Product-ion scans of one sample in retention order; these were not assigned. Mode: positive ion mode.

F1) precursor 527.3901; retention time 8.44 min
103.080 5
191.153 7
200.212 5
236.239 8
251.989 5
270.278 7
281.263 5
320.288 6
385.295 18
427.304 38
428.310 9
490.464 10
508.473 12
524.405 7
525.222 5
525.424 7
525.554 6
527.393 100

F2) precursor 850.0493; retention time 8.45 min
161.135 9
297.933 8
311.305 5
431.941 7
471.957 11
477.342 6
543.959 7
605.420 7
655.978 9
675.969 12
676.000 9
808.004 100
809.008 24
810.000 11
846.594 6
847.565 7
847.631 10
850.047 26

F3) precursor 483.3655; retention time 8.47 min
117.088 4
125.023 4
154.067 5
175.132 4
198.094 5
213.077 6
341.266 23
342.274 9
383.276 65
383.393 4
384.280 12
451.336 9
452.345 7
465.348 6
466.356 4
481.250 4
481.356 8
483.365 100

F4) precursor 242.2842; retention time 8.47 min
182.111 4
219.051 9
226.181 8
242.287 100

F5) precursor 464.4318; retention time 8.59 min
97.099 17
107.069 16
133.085 10
151.093 15
155.178 10
171.135 15
187.150 11
195.129 15
197.225 19
257.255 11
267.128 10
268.273 10
279.160 11
403.378 80
404.407 14
447.402 100
448.404 17
449.416 11

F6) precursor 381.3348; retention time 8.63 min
183.100 9
233.111 8
253.219 7
271.216 8
272.228 9
282.908 4
283.115 7
307.146 11
338.335 5
363.257 12
379.282 14
379.315 10
381.331 100

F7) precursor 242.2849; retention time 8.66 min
200.121 8
242.282 100

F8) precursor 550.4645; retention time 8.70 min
137.137 8
171.136 100
172.144 7
175.129 8
196.100 9
207.209 9
219.221 7
227.204 7
254.097 9
261.187 7
285.192 9
295.227 7
296.277 9
532.945 7
535.328 7
535.528 7
547.401 10
550.469 38

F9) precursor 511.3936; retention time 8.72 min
167.067 1
190.168 1
193.120 2
225.148 1
235.128 1
236.167 2
250.257 1
271.323 1
281.292 2
285.173 1
353.268 2
367.350 1
425.160 1
494.450 2
496.467 2
509.333 2
509.378 13
511.394 100

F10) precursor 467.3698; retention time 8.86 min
113.097 10
145.100 11
185.107 13
201.150 12
209.203 8
226.049 6
239.182 6
251.134 13
257.281 8
273.113 6
275.208 17
298.087 9
379.351 8
447.393 8
448.428 6
465.246 7
465.379 12
467.367 100

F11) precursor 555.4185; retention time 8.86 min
84.060 7
111.065 7
150.095 6
164.105 6
177.106 8
177.151 6
197.192 6
227.199 6
237.166 6
339.330 6
371.235 9
413.325 17
414.327 16
455.333 53
456.337 28
524.419 12
538.424 13
555.424 100

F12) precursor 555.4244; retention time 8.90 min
115.054 20
117.091 19
159.087 14
169.121 22
194.125 13
199.205 13
238.250 18
251.241 15
280.265 21
285.245 14
413.322 19
455.341 24
456.341 13
513.292 13
536.503 16
538.497 20
540.502 14
555.421 100

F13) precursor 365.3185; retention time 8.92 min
87.043 5
111.117 11
130.075 6
169.103 5
173.130 11
183.113 11
195.115 7
213.163 12
225.160 12
239.173 7
245.216 10
253.156 5
273.262 11
280.208 5
283.234 8
345.243 5
347.299 5
365.319 100

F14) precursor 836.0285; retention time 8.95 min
81.057 5
117.092 15
157.125 6
172.105 9
225.043 5
227.200 100
233.178 10
283.147 6
283.265 7
359.942 7
411.939 7
438.287 6
546.364 7
679.485 6
695.976 6
791.527 6
808.008 12
836.034 41

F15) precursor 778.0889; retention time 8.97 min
227.201 100
228.206 15
271.229 5
359.279 4
693.995 21
736.040 7
778.088 7

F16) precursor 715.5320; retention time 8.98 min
85.101 3
101.056 3
133.087 8
147.106 3
173.153 6
175.133 7
176.135 4
205.137 6
233.174 7
257.222 4
263.121 4
291.215 5
397.241 3
407.305 4
411.272 4
447.295 4
673.360 5
715.529 100

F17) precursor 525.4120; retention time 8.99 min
98.988 15
99.043 8
117.094 9
118.089 8
197.997 10
233.154 7
236.235 31
252.279 8
254.249 10
264.269 11
265.272 7
282.284 10
508.474 66
509.408 7
509.477 20
522.461 6
523.425 7
525.413 100

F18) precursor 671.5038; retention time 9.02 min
101.056 2
115.077 2
117.090 6
124.087 2
133.103 3
135.102 3
165.129 2
195.136 2
199.167 2
226.050 3
287.199 2
298.169 3
355.067 3
367.232 2
430.076 3
668.521 2
669.548 3
671.504 100

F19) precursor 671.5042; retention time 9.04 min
75.044 4
85.104 9
89.059 5
117.091 4
133.082 4
141.162 4
171.135 4
181.002 4
221.134 4
229.143 4
283.264 4
285.017 3
291.221 3
453.314 4
668.564 3
669.501 5
669.536 3
671.506 100

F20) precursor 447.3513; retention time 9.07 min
141.164 100
149.024 26
177.108 14
201.159 4
215.162 19
239.156 14
289.186 20
311.199 19
324.996 13
331.223 11
341.015 18
350.252 19
359.024 23
399.244 15
428.275 25
429.106 19
445.232 33
445.308 45

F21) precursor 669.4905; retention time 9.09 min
87.047 2
99.118 1
117.093 4
141.165 2
172.139 1
175.136 2
203.141 2
225.048 1
233.173 2
249.169 2
255.231 2
283.180 1
311.145 1
321.217 1
349.263 1
360.020 2
469.303 1
669.491 100

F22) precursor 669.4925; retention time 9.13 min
99.081 10
101.061 10
141.164 11
145.118 9
159.133 12
177.112 10
193.142 10
203.124 10
215.159 16
227.130 20
231.153 15
237.107 9
308.231 14
315.285 10
363.236 9
370.242 10
653.547 10
669.494 100

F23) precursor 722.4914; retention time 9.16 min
175.131 10
177.114 6
221.139 10
233.178 6
251.048 10
327.078 24
383.136 29
384.156 7
439.204 63
440.199 8
495.262 47
496.269 25
551.332 26
552.336 11
607.383 17
663.450 100
664.452 26
665.450 17

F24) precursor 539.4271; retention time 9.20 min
117.093 3
121.097 2
131.068 4
172.145 3
181.126 3
239.165 3
250.255 3
251.251 5
264.266 3
281.296 2
282.273 3
310.279 3
313.275 3
457.355 3
522.485 12
537.253 3
537.533 3
539.428 100

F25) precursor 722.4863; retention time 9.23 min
115.078 6
157.118 7
171.136 7
233.179 9
327.082 9
383.139 26
384.148 6
439.204 42
440.198 7
495.264 60
496.269 17
551.324 44
552.330 12
607.391 36
608.392 13
663.453 100
664.458 34
665.458 7

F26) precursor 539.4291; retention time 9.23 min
87.045 44
133.094 30
174.126 25
203.180 33
223.101 22
238.260 41
245.224 34
250.254 100
264.263 28
281.297 21
343.226 21
461.390 19
493.476 20
522.473 43
523.497 26
524.495 23
537.462 19
539.431 60

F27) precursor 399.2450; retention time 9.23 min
93.068 23
169.097 21
177.055 26
199.076 14
200.130 21
217.160 21
227.127 39
257.136 4
299.165 40
300.166 17
310.135 15
364.280 9
379.257 16
397.293 21
397.323 21
399.249 100

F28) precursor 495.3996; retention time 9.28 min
90.062 12
101.095 8
124.089 12
127.142 11
128.115 12
133.098 8
191.103 8
191.174 8
233.808 13
301.256 11
336.807 10
351.219 9
354.166 13
354.813 10
453.473 9
479.487 8
489.785 10
495.401 100

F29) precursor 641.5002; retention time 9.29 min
97.066 3
124.089 3
141.161 3
162.117 2
175.136 3
177.122 2
200.183 2
233.176 3
290.290 2
291.218 3
307.260 3
309.225 2
339.296 3
378.254 2
401.185 2
469.379 2
639.529 4
641.495 100

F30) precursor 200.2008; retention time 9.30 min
138.976 16
141.936 21
151.144 10
157.103 18
177.954 14
184.109 22
200.198 100

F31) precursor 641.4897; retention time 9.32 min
87.045 5
99.045 4
103.075 4
114.059 5
118.091 4
171.116 4
175.095 4
179.129 5
249.215 3
257.105 6
313.174 4
324.267 3
339.143 4
487.321 3
638.486 5
639.478 5
639.515 4
641.496 100

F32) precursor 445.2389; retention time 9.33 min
115.077 36
121.104 34
125.096 40
268.986 27
297.060 16
341.198 22
359.030 29
359.066 12
361.021 32
429.087 24
443.249 20
443.294 19
443.334 100

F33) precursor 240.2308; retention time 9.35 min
182.155 100
195.123 70

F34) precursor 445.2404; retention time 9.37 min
124.084 22
137.103 18
163.071 32
165.090 26
177.103 24
199.177 20
205.102 15
250.188 27
295.230 17
341.002 14
342.980 20
361.024 14
385.349 13
391.267 15
419.131 14
429.082 20
443.335 100
445.242 66

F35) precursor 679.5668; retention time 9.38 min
115.113 48
117.091 33
118.095 24
171.145 17
173.157 56
175.134 78
231.193 33
233.176 45
255.273 90
291.229 28
313.313 100
314.313 17
349.257 40
367.274 24
389.356 22
505.327 19
597.943 46
677.482 22

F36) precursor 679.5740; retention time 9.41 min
85.097 14
115.112 30
117.093 43
173.153 65
175.134 51
197.227 18
231.159 15
233.176 36
237.048 14
255.270 34
257.246 19
313.311 100
314.318 16
372.352 21
438.349 14
677.397 23
677.586 20
679.566 18

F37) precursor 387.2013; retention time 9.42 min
98.980 17
113.064 16
153.048 16
174.990 25
219.161 7
222.222 15
310.203 16
327.005 14
327.099 16
327.136 11
338.913 18
341.189 25
382.181 6
385.242 19
385.288 20
385.342 12
387.196 100

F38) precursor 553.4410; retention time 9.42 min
181.055 6
190.093 4
199.171 5
264.261 4
296.260 5
297.308 6
298.312 5
298.340 6
315.267 7
347.196 7
425.037 5
474.345 4
483.358 4
511.284 4
536.518 10
537.522 4
551.435 4
553.445 100

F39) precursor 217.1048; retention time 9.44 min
132.104 19
217.106 100

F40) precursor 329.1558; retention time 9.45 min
135.082 15
155.103 13
157.085 12
175.104 11
176.993 17
182.086 13
209.129 19
213.100 14
251.000 17
252.992 7
253.187 11
265.222 7
266.043 13
283.150 9
329.159 100

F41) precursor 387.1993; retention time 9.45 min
98.987 23
124.042 11
180.223 6
191.143 13
285.207 22
327.260 14
353.269 13
367.206 4
381.088 6
385.181 14
385.245 18
385.266 19
387.202 100

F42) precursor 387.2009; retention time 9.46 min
91.053 22
105.074 34
177.170 30
253.002 28
270.144 18
284.150 21
327.005 14
339.343 24
341.203 21
385.284 72
385.318 18
387.197 100

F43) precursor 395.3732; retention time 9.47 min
97.063 35
100.079 59
109.060 43
123.120 34
133.098 45
137.138 49
147.116 58
153.160 37
159.117 100
188.161 43
255.207 49
290.093 40
299.262 39
309.229 35
335.303 45
377.340 38
378.293 41
379.219 43

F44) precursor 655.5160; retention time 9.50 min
75.047 4
111.081 3
113.130 3
117.091 7
131.109 3
133.083 3
203.125 6
215.170 3
257.249 2
283.282 3
301.180 3
325.126 3
353.329 3
569.389 3
639.412 2
653.513 4
653.555 2
655.509 100

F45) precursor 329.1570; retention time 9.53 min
123.081 21
150.132 19
174.136 15
174.987 19
176.981 16
197.130 23
199.096 18
199.173 20
223.169 14
225.183 17
241.849 18
271.228 16
283.180 19
291.245 16
309.285 19
316.930 15
327.198 19
329.154 100

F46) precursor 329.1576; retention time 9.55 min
115.073 13
143.104 9
176.986 14
233.187 13
239.142 15
269.169 9
270.284 10
271.152 7
293.216 13
295.224 19
313.276 15
327.181 9
327.250 15
329.156 100

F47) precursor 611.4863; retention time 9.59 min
95.084 2
124.086 3
137.100 2
139.145 4
153.124 3
157.123 3
172.110 3
255.119 2
305.170 2
307.254 2
325.304 2
354.334 2
367.276 3
430.359 3
608.557 4
609.466 6
609.753 4
611.486 100

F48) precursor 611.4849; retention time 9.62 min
193.196 10
195.087 9
199.007 9
201.150 11
203.125 12
215.164 9
219.213 12
224.917 8
228.149 14
295.188 8
355.078 16
365.133 9
508.414 8
608.514 8
609.133 7
609.264 7
609.470 9
611.485 100

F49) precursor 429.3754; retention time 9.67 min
84.087 16
95.087 20
163.114 18
165.089 100
192.119 21
201.130 13
205.116 13
209.115 13
214.123 13
219.140 16
220.143 18
224.098 16
247.171 18
253.137 13
331.260 13
336.334 12
373.323 23
427.304 39

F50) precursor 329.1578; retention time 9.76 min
161.088 19
162.047 13
175.000 15
176.993 19
198.088 13
207.030 20
238.165 8
252.994 10
267.232 18
269.205 16
282.276 12
311.122 13
329.158 100

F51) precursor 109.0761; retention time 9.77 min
82.065 30
109.075 100

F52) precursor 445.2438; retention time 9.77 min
91.055 17
111.078 16
113.133 13
165.093 16
173.074 20
183.216 27
199.098 13
274.127 15
341.030 18
359.029 32
380.289 14
399.227 10
443.230 14
443.339 26
445.240 100

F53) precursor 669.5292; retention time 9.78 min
100.111 6
117.096 6
205.140 8
223.066 8
234.181 7
280.193 6
301.274 5
305.257 9
309.282 9
331.211 6
349.264 7
431.088 5
517.333 5
621.417 5
666.532 11
666.578 7
667.516 8
669.530 100

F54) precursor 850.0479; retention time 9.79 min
675.987 4
808.001 100
809.008 14
850.046 47

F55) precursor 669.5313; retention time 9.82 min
85.099 15
113.137 10
163.096 8
166.133 15
169.124 7
189.115 9
200.173 9
215.088 10
281.058 9
306.761 9
309.282 11
315.277 8
353.222 13
356.200 9
430.073 7
666.451 9
667.517 25
669.525 100

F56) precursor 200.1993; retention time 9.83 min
156.982 24
200.201 100

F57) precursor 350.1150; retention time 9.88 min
210.009 5
227.030 10
228.017 8
229.022 6
230.017 5
231.012 5
245.045 4
268.063 100
268.954 7
269.069 15
270.059 20
309.087 90
310.090 14
311.087 39
312.093 5
350.112 8

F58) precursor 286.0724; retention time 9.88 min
151.125 12
181.006 14
201.915 9
202.034 6
204.023 20
205.018 7
206.022 13
214.018 23
216.926 9
226.041 6
227.035 100
228.033 16
229.026 25
240.225 9
243.876 6
245.059 9
284.335 30
286.073 21

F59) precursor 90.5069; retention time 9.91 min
79.005 82
87.004 100
88.005 97

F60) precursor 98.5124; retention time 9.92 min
77.998 19
87.002 100
88.004 67
90.949 17
96.008 15
97.009 28

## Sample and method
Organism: Homo sapiens
Instrument: maXis
Preparation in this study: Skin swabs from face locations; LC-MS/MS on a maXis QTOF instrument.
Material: facial skin swab
Time: day 14, 88 hours after use
Treatment: Colgate facial cleanser
Study: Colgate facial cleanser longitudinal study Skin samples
